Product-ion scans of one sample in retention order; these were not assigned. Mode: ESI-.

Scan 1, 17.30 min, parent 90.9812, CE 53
53.813 78
53.909 75
67.477 94
67.573 90
73.369 89
80.463 100

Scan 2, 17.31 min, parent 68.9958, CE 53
53.236 100

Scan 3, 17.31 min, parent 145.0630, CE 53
52.880 79
71.349 95
72.312 92
87.591 100

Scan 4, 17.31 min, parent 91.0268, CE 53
58.089 91
59.410 100
66.671 81

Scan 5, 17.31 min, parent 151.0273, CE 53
52.150 63
60.974 58
61.701 63
64.766 71
108.021 100
126.445 69
151.028 88

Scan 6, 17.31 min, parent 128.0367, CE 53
75.022 26
84.944 100
91.990 35
110.350 30

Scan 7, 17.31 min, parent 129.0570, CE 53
68.645 27
84.944 100
88.575 25
91.993 37

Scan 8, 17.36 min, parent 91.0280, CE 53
90.884 100

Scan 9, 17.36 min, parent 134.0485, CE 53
73.951 12
92.026 16
107.038 36
134.049 100

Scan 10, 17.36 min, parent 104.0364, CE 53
54.443 38
54.811 35
62.837 39
72.009 52
73.936 40
74.025 100
77.696 38

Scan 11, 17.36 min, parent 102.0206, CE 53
59.900 35
78.888 41
91.990 100
91.995 43

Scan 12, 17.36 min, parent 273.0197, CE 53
56.000 27
67.939 31
68.996 100
159.952 38

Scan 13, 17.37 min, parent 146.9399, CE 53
61.988 100

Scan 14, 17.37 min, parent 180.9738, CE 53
58.954 89
91.992 81
92.026 100
169.858 91
175.191 83

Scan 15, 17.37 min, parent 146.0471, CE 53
50.533 37
51.398 40
52.886 52
60.186 54
61.988 100
65.760 44
71.793 47
75.375 50
84.221 50

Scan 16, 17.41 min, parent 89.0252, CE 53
57.903 2
71.014 3
89.025 100

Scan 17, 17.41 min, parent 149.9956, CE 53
53.481 46
53.732 36
54.350 31
54.690 42
56.578 33
56.581 37
60.190 32
66.662 42
85.988 40
91.991 100
122.768 38
124.131 42

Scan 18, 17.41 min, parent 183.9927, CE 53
68.996 100
69.999 43
98.076 9
113.990 20

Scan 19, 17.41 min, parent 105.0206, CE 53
59.014 100
65.023 17
70.038 17
105.021 27

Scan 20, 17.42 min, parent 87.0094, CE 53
61.105 87
74.112 100

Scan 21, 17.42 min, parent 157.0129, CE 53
53.444 28
53.804 32
58.124 27
62.734 29
66.195 28
66.447 31
66.952 27
75.476 31
89.025 100
91.266 38
105.064 32

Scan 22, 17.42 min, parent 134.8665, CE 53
65.015 52
66.010 20
76.082 7
89.025 20
91.991 10
92.026 100
94.008 6
98.912 7
134.867 35

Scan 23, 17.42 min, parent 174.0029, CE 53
53.966 12
59.086 12
61.988 100
91.989 19
95.114 15
96.945 16

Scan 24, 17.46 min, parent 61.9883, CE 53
61.988 100

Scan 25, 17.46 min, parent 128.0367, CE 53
77.190 6
91.993 9
128.037 100

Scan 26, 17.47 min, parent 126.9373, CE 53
52.434 16
64.277 16
67.524 15
79.675 14
82.947 100

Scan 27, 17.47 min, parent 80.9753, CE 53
73.977 100
75.978 96

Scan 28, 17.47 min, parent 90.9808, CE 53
50.802 85
53.209 78
57.549 95
61.399 100
65.317 85
77.552 85

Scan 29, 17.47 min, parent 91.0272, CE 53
50.989 70
80.393 100

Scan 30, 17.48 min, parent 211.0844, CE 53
66.006 42
73.041 65
73.070 52
81.046 85
91.992 51
110.074 100
120.049 49
159.104 52
173.807 61
195.032 49

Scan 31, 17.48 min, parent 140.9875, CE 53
50.585 60
53.057 80
65.466 72
81.692 79
91.993 100

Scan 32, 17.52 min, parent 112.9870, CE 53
68.996 100

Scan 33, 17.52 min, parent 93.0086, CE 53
55.435 76
56.752 81
57.494 69
59.610 84
70.093 87
86.699 100

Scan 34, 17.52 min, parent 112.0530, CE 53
70.835 7
72.674 6
87.436 6
112.053 100

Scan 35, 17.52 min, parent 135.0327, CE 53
65.015 41
66.010 15
89.025 24
91.993 10
92.026 100
135.033 86

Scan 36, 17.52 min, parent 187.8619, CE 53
61.988 100
91.992 14
141.870 61
159.880 36

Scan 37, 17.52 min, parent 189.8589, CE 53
61.988 100
63.057 14
143.867 76
148.032 13
161.877 37

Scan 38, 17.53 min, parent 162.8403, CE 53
61.988 60
68.880 40
86.096 40
91.990 46
106.924 44
162.840 100

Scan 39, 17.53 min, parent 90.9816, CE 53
50.920 79
60.019 97
71.311 97
78.203 100

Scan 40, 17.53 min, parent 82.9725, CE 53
63.968 90
71.098 100

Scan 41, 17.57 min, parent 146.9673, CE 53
61.988 100

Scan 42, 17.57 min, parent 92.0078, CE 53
53.838 79
61.613 80
61.858 81
62.591 91
67.543 78
75.570 100
85.561 92

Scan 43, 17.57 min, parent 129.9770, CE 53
61.988 100
85.762 4

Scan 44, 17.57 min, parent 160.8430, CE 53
56.975 18
102.133 22
109.080 21
160.843 100

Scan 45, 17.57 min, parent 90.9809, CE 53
51.701 97
57.210 84
59.321 86
60.195 79
69.334 100
70.059 87
82.334 100
86.702 97

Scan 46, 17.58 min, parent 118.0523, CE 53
70.080 39
74.025 100
91.990 58
118.052 58

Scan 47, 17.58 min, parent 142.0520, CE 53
67.979 34
91.992 100
123.014 36
132.888 38

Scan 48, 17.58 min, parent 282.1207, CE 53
66.010 44
91.993 100
110.074 73
126.082 48
222.830 59
255.157 51
282.121 68

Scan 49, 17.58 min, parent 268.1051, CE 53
78.005 69
157.143 84
175.796 100
179.111 94
192.902 89

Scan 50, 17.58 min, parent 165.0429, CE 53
78.878 57
78.960 100
91.993 82
96.961 94

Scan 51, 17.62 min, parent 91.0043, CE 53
55.034 90
55.721 85
59.817 90
61.377 87
63.510 83
82.185 91
82.586 97
85.411 92
87.067 100

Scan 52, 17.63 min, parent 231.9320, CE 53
60.083 24
61.988 64
91.990 42
99.927 100
168.188 32

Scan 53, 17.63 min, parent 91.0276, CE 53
51.990 81
57.407 81
57.963 83
59.228 100
63.077 93

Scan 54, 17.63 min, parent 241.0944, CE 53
81.046 80
91.991 100
93.047 83
166.914 81
219.048 82

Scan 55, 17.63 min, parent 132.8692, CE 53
68.996 91
71.014 65
90.070 17
91.992 35
104.877 19
115.005 100
132.870 73

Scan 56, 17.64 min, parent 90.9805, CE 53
55.167 93
64.809 91
66.335 100
67.549 85
74.588 95

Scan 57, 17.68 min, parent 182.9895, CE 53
68.996 100
112.987 23

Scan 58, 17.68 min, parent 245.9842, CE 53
61.988 100

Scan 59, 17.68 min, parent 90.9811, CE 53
59.552 99
67.267 100
75.865 96
86.868 95

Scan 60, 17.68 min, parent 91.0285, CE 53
57.788 93
58.540 86
58.645 100

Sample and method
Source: Mus musculus
Mass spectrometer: Thermo Q Exactive Orbitrap
Sample: material: duodenum intestinal content; treatment: intracerebroventricular leptin; time: 4 h after injection; dose: 3 µg per mouse; treatment group: Leptin; chromatography: HILIC; Merck SeQuant ZIC-HILIC (150 x 2.1 mm, 5 µm)
Project: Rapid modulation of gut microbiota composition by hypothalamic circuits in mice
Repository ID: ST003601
